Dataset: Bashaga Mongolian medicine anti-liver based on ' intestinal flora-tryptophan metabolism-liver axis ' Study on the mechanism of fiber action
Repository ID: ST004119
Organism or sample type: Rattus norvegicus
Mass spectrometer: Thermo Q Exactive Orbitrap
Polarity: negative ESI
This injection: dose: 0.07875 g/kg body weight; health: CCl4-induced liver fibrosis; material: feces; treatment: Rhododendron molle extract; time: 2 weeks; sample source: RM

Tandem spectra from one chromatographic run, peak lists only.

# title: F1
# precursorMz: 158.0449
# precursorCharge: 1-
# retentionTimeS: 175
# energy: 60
60.155 = 73
67.615 = 63
96.044 = 100
115.450 = 69
$$$$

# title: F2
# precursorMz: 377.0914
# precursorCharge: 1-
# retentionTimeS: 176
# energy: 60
50.984 = 4
61.987 = 8
79.956 = 25
80.964 = 100
$$$$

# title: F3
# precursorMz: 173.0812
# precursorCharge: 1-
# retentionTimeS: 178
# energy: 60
51.147 = 20
51.246 = 20
57.033 = 100
64.197 = 25
68.604 = 27
72.091 = 27
92.342 = 34
97.373 = 24
99.924 = 40
$$$$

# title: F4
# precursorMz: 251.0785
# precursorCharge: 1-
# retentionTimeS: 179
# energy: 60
56.076 = 12
68.067 = 12
79.956 = 94
80.964 = 90
92.024 = 97
126.030 = 30
135.030 = 100
$$$$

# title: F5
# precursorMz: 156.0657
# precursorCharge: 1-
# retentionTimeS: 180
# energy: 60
61.987 = 100
69.351 = 71
70.539 = 72
75.320 = 75
84.165 = 79
85.321 = 78
$$$$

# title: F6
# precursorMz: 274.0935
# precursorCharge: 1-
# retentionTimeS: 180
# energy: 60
52.030 = 12
56.905 = 11
59.012 = 13
70.973 = 12
79.956 = 92
80.964 = 100
89.023 = 15
90.862 = 11
136.916 = 13
$$$$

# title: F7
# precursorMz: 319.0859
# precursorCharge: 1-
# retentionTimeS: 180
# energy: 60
54.016 = 4
61.987 = 11
79.956 = 37
80.964 = 100
87.053 = 6
212.804 = 5
283.127 = 6
309.835 = 6
$$$$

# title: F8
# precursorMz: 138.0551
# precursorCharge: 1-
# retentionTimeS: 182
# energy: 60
59.159 = 39
62.411 = 48
73.181 = 46
94.028 = 100
96.249 = 44
100.250 = 46
111.676 = 45
$$$$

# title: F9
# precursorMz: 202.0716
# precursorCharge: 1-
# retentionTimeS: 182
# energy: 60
52.952 = 17
61.987 = 100
66.930 = 14
79.956 = 23
99.924 = 22
$$$$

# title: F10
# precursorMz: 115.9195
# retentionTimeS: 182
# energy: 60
97.930 = 3
99.924 = 100
$$$$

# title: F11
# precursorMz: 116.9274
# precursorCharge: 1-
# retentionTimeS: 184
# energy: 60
99.924 = 100
100.925 = 10
116.927 = 16
$$$$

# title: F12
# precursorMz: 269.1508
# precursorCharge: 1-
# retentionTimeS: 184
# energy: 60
55.415 = 24
55.809 = 24
61.717 = 23
78.346 = 24
79.956 = 100
81.178 = 23
91.070 = 25
92.342 = 42
94.720 = 26
96.959 = 31
105.397 = 25
110.524 = 23
115.589 = 26
119.711 = 25
134.605 = 27
139.442 = 29
184.515 = 25
$$$$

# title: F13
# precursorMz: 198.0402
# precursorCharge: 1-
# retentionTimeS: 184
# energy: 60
61.987 = 100
81.021 = 6
82.028 = 55
103.919 = 3
172.204 = 3
$$$$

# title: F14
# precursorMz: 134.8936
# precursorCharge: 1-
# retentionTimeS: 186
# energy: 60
60.151 = 59
71.642 = 63
92.024 = 100
92.343 = 93
102.539 = 60
$$$$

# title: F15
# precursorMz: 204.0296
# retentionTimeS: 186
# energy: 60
79.956 = 23
80.964 = 24
94.992 = 21
104.049 = 30
131.036 = 71
132.044 = 77
159.031 = 19
159.055 = 98
160.039 = 100
$$$$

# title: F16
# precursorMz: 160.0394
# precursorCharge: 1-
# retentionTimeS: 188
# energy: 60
61.987 = 79
117.033 = 63
131.036 = 100
132.108 = 55
160.040 = 61
$$$$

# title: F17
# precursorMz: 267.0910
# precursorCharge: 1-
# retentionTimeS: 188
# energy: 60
79.956 = 100
80.964 = 15
164.923 = 3
165.000 = 3
$$$$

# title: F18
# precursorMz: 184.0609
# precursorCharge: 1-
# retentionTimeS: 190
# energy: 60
59.012 = 100
71.012 = 8
84.044 = 55
94.028 = 35
97.016 = 60
112.039 = 72
113.973 = 7
120.893 = 7
124.039 = 71
140.070 = 10
$$$$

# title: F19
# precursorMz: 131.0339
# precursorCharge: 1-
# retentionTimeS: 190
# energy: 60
51.182 = 46
54.246 = 57
57.488 = 43
66.527 = 49
66.590 = 48
70.954 = 51
74.696 = 53
77.782 = 52
87.034 = 45
87.044 = 99
92.342 = 100
116.331 = 52
$$$$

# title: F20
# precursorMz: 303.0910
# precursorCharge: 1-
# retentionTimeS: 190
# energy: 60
59.012 = 5
69.892 = 3
79.956 = 33
80.964 = 100
153.202 = 3
216.745 = 3
275.184 = 4
278.908 = 5
$$$$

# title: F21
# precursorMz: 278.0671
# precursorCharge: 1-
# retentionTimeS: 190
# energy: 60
79.956 = 100
80.964 = 30
87.924 = 23
116.879 = 16
139.003 = 17
160.040 = 21
161.021 = 13
173.048 = 19
224.184 = 15
$$$$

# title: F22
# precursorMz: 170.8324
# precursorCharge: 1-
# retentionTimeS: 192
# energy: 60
53.058 = 8
61.987 = 100
99.924 = 14
124.890 = 14
$$$$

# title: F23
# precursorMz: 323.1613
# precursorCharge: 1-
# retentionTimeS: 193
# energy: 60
61.987 = 18
79.956 = 100
80.964 = 26
88.064 = 11
96.959 = 18
122.047 = 61
123.055 = 56
149.071 = 23
$$$$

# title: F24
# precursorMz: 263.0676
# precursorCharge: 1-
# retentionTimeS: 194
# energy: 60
79.939 = 54
79.956 = 59
80.964 = 100
126.953 = 53
$$$$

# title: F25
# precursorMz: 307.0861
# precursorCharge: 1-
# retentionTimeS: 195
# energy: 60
55.928 = 11
68.936 = 15
79.956 = 72
80.964 = 87
91.063 = 12
96.959 = 100
105.953 = 12
$$$$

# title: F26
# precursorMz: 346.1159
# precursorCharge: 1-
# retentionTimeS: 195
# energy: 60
71.036 = 22
72.065 = 28
79.956 = 100
80.963 = 37
84.972 = 27
172.800 = 31
204.002 = 30
$$$$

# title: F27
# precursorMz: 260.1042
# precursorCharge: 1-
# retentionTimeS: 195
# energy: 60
50.447 = 18
52.778 = 19
66.167 = 23
79.956 = 100
80.964 = 27
83.340 = 22
92.341 = 25
116.396 = 23
128.578 = 23
208.484 = 25
211.833 = 24
$$$$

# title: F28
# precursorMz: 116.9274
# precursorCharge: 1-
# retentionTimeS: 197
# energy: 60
99.924 = 100
100.925 = 9
116.927 = 14
$$$$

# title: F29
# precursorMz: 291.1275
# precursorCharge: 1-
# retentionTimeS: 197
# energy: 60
79.956 = 11
80.964 = 100
$$$$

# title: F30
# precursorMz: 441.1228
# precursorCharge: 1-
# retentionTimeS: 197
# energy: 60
52.914 = 10
79.956 = 100
118.861 = 12
135.060 = 12
268.315 = 12
341.079 = 13
367.780 = 13
$$$$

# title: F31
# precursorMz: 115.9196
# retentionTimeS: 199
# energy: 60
97.930 = 2
99.924 = 100
$$$$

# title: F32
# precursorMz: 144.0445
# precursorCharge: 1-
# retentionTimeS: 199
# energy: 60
79.058 = 4
90.105 = 5
99.924 = 20
100.932 = 6
115.919 = 22
116.049 = 61
144.044 = 100
$$$$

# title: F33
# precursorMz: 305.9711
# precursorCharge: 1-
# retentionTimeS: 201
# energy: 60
79.956 = 26
80.964 = 24
89.098 = 4
96.959 = 7
119.049 = 9
132.044 = 7
155.944 = 5
159.032 = 6
160.039 = 100
162.054 = 6
169.804 = 4
215.975 = 19
248.265 = 4
$$$$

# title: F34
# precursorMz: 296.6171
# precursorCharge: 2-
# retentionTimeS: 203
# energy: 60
66.868 = 2
79.956 = 100
80.964 = 19
81.952 = 4
90.245 = 3
92.341 = 11
93.972 = 6
96.959 = 3
100.041 = 3
104.082 = 3
105.877 = 3
124.006 = 4
232.463 = 3
262.848 = 3
298.620 = 3
331.554 = 3
460.815 = 3
521.154 = 3
$$$$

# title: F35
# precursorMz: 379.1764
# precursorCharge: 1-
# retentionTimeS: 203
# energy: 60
59.012 = 16
61.987 = 33
73.028 = 39
79.956 = 100
80.964 = 22
82.098 = 19
305.053 = 21
$$$$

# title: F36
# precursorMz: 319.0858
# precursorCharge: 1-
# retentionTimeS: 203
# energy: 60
74.881 = 6
79.956 = 56
80.964 = 100
96.959 = 9
207.775 = 7
220.072 = 7
282.865 = 7
316.005 = 7
$$$$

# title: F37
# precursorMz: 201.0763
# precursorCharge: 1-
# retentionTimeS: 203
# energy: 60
53.980 = 12
58.896 = 12
58.956 = 12
61.987 = 100
109.935 = 12
116.887 = 15
170.940 = 15
$$$$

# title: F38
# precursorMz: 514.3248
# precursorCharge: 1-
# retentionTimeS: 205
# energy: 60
61.987 = 100
79.956 = 2
96.958 = 2
$$$$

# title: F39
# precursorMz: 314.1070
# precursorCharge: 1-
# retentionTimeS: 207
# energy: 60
51.504 = 5
52.588 = 5
62.699 = 5
73.523 = 6
75.969 = 6
79.956 = 100
92.340 = 12
92.345 = 13
115.614 = 6
146.621 = 7
$$$$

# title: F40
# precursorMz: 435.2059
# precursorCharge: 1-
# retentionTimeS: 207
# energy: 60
71.022 = 11
79.956 = 27
80.964 = 14
96.959 = 100
333.143 = 13
370.955 = 13
424.754 = 14
$$$$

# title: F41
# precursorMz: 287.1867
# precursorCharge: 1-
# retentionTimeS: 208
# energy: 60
52.067 = 4
65.978 = 5
79.956 = 26
80.964 = 100
95.049 = 6
159.152 = 5
$$$$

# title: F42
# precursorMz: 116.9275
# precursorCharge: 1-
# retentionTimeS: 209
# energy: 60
99.924 = 100
100.925 = 9
116.927 = 14
$$$$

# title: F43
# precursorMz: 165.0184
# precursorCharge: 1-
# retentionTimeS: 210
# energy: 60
61.987 = 33
62.970 = 18
110.059 = 22
121.028 = 100
143.070 = 22
145.948 = 21
$$$$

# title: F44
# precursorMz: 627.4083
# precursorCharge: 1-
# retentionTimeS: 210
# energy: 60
61.987 = 100
$$$$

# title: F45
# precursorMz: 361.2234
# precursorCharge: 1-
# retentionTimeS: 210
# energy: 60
57.033 = 92
61.987 = 100
64.890 = 11
65.094 = 13
71.049 = 18
79.956 = 70
80.964 = 65
81.033 = 13
83.049 = 32
159.929 = 18
$$$$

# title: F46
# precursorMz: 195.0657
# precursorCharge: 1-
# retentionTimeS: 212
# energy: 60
54.014 = 2
59.012 = 3
61.987 = 64
65.002 = 3
79.911 = 2
79.956 = 4
81.033 = 100
103.919 = 10
116.049 = 5
123.043 = 4
129.902 = 3
175.137 = 3
187.149 = 3
$$$$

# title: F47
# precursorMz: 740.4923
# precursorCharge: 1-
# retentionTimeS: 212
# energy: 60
61.987 = 100
$$$$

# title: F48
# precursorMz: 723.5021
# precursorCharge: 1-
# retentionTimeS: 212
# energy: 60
58.028 = 98
79.956 = 71
87.977 = 49
112.075 = 100
129.102 = 65
130.087 = 48
445.329 = 50
460.189 = 55
$$$$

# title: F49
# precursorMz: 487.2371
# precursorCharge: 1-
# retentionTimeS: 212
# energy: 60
79.956 = 8
80.964 = 100
$$$$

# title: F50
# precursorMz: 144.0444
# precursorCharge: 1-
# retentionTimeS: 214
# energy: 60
116.049 = 58
117.053 = 4
144.044 = 100
$$$$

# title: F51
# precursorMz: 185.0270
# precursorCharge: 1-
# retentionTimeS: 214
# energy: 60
79.956 = 100
119.049 = 3
121.065 = 11
185.027 = 4
$$$$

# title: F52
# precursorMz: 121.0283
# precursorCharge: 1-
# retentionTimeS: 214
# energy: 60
87.293 = 22
92.339 = 50
92.345 = 100
121.028 = 73
$$$$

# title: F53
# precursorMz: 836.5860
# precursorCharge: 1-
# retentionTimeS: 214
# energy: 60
112.075 = 100
129.102 = 73
173.062 = 68
231.747 = 74
277.923 = 70
287.849 = 80
367.286 = 73
521.181 = 81
$$$$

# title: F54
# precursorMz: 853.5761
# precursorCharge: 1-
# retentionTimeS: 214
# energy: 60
61.987 = 100
$$$$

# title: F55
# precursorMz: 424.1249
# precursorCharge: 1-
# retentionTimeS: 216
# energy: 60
61.987 = 100
79.956 = 8
80.964 = 17
$$$$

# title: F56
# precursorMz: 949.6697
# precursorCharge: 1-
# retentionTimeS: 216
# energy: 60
112.075 = 100
133.822 = 81
178.990 = 83
296.848 = 89
544.449 = 90
$$$$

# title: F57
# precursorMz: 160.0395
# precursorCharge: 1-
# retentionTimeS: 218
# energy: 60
61.987 = 76
131.036 = 55
160.039 = 100
$$$$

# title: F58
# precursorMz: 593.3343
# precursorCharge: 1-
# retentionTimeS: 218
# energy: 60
59.012 = 100
61.987 = 19
70.992 = 7
79.956 = 13
80.964 = 9
94.065 = 32
96.080 = 13
105.057 = 8
120.081 = 31
122.096 = 10
124.075 = 16
134.096 = 33
196.821 = 8
443.290 = 8
530.920 = 10
$$$$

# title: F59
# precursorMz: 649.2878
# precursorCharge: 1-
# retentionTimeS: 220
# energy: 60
61.987 = 58
79.956 = 31
82.064 = 34
110.060 = 29
120.081 = 52
122.060 = 35
144.044 = 100
162.055 = 30
277.096 = 47
279.826 = 30
434.477 = 29
436.297 = 30
$$$$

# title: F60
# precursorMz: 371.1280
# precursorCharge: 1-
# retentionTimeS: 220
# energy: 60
59.012 = 11
61.987 = 2
79.956 = 100
80.964 = 21
$$$$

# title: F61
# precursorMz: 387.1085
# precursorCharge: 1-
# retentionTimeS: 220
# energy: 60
65.002 = 7
79.956 = 7
80.964 = 8
108.020 = 35
109.028 = 100
130.042 = 14
131.049 = 15
145.028 = 6
147.044 = 33
159.044 = 38
161.059 = 8
237.055 = 35
239.071 = 5
240.042 = 5
253.051 = 18
254.057 = 15
267.067 = 6
269.082 = 5
$$$$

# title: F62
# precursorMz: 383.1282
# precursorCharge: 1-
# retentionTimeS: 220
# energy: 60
75.022 = 2
79.956 = 42
80.964 = 100
86.105 = 3
96.081 = 4
99.924 = 5
109.052 = 12
124.075 = 14
133.174 = 3
134.096 = 3
150.054 = 2
169.188 = 3
179.900 = 3
263.184 = 3
366.679 = 3
$$$$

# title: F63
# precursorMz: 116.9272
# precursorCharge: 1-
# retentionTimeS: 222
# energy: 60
99.924 = 100
100.924 = 10
116.927 = 15
$$$$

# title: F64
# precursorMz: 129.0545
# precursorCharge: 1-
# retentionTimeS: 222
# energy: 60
52.736 = 45
55.654 = 52
61.987 = 78
67.161 = 56
67.609 = 53
70.915 = 52
92.341 = 100
$$$$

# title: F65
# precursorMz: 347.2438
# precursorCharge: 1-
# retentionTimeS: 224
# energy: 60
51.033 = 12
57.033 = 26
59.012 = 35
61.987 = 58
79.956 = 100
80.964 = 32
83.049 = 15
95.951 = 22
96.959 = 75
122.036 = 16
135.045 = 13
303.873 = 13
305.877 = 17
325.284 = 15
$$$$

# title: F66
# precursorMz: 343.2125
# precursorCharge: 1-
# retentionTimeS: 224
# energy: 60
62.084 = 20
69.033 = 22
79.956 = 100
80.964 = 55
97.064 = 26
108.943 = 22
322.288 = 21
$$$$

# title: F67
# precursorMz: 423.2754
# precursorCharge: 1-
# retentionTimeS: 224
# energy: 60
59.012 = 11
61.908 = 6
61.987 = 89
69.033 = 7
71.049 = 8
79.956 = 35
80.964 = 100
96.959 = 30
250.887 = 7
423.276 = 9
$$$$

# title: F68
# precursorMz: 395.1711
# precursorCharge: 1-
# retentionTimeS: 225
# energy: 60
57.033 = 23
61.987 = 28
79.956 = 100
80.964 = 33
102.006 = 24
320.714 = 25
$$$$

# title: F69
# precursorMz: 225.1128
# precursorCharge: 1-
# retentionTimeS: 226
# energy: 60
59.012 = 100
61.987 = 28
81.952 = 19
85.119 = 15
100.090 = 14
134.844 = 16
$$$$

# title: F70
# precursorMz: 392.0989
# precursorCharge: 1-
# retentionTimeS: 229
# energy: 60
61.987 = 100
79.956 = 12
80.964 = 19
149.023 = 6
150.031 = 3
$$$$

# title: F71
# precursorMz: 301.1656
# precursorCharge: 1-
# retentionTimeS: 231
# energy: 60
73.028 = 15
79.956 = 40
80.964 = 11
81.034 = 11
95.049 = 100
96.959 = 17
97.064 = 81
221.850 = 10
$$$$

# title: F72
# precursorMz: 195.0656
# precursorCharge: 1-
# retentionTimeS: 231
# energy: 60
58.084 = 2
61.987 = 91
79.956 = 3
91.054 = 12
103.919 = 35
119.049 = 3
135.044 = 100
136.051 = 14
145.965 = 2
$$$$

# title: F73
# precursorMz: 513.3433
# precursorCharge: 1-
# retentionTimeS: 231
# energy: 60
61.987 = 100
79.956 = 54
80.027 = 7
80.964 = 21
86.034 = 9
87.949 = 9
96.959 = 15
145.836 = 8
284.003 = 9
300.321 = 10
$$$$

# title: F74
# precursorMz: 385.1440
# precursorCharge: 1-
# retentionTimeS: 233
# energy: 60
59.012 = 5
61.987 = 10
79.956 = 30
80.964 = 100
96.959 = 9
128.920 = 5
134.096 = 23
147.153 = 5
224.048 = 8
261.105 = 5
$$$$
